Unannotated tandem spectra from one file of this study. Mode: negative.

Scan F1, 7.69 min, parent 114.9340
114.9340,100; 113.9261,45

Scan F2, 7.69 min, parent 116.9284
116.9284,100; 114.9340,5; 113.9261,2

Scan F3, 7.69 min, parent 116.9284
116.9287,100; 99.9259,15; 100.9260,1

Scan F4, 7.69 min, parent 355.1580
355.1586,100; 116.9287,20; 309.3167,14

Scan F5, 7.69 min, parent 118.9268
118.9261,100; 101.9241,25

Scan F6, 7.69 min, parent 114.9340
114.9341,100; 97.9313,16; 99.9258,5

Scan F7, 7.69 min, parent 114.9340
114.9341,100; 97.9314,17; 99.9258,8

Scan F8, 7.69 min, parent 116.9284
116.9286,100; 99.9258,25

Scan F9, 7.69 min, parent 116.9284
116.9286,100; 99.9258,37; 100.9260,2

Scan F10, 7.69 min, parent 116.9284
116.9287,100; 99.9259,17; 100.9259,1

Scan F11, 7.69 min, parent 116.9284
116.9285,100; 99.9258,17; 100.9260,1

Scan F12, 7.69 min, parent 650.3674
650.3674,100

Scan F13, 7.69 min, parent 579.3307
579.3308,100; 493.2966,2

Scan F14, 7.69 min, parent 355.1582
355.1599,100; 309.3164,34; 116.9286,29; 337.3105,14; 99.9258,13

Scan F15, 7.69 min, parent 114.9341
114.9341,100; 97.9314,17; 99.9258,3

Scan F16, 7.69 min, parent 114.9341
114.9341,100; 97.9313,17; 99.9258,8

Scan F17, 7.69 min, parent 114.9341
114.9342,100; 97.9314,16; 99.9259,6

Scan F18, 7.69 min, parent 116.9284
116.9285,100; 99.9258,16

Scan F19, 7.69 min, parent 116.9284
116.9286,100; 99.9258,16; 100.9260,1

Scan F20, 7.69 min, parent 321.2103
321.2106,100; 96.9601,13

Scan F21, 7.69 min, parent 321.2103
321.2103,100; 96.9602,22

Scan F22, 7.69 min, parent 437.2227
401.2467,100; 357.2571,50; 152.9962,49; 78.9589,16

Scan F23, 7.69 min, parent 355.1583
355.1603,100; 309.3169,50; 116.9287,27; 337.3114,18

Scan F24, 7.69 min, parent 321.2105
321.2104,100; 317.2155,3

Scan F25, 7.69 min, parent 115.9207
115.9209,100; 99.9259,20

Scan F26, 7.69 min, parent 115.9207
115.9208,100; 99.9259,18

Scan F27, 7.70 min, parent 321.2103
321.2106,100; 96.9601,23

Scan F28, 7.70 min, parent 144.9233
115.9207,100

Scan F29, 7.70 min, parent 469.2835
469.2836,100

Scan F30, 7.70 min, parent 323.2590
323.2590,100

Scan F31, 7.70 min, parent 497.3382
497.3384,100

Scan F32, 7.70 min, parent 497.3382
497.3435,100

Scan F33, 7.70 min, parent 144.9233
115.9207,100; 144.9233,21; 100.9336,16; 116.9210,11; 113.9262,5

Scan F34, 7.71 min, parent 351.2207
351.2207,100

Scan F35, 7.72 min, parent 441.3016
441.3008,100; 423.2908,87

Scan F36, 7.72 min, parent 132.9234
115.9209,100; 132.9236,9

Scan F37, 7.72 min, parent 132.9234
115.9207,100; 132.9234,9

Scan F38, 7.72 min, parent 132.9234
115.9209,100; 132.9236,9

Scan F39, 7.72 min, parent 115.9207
115.9208,100; 99.9259,19

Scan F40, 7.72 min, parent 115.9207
115.9207,100; 99.9258,18
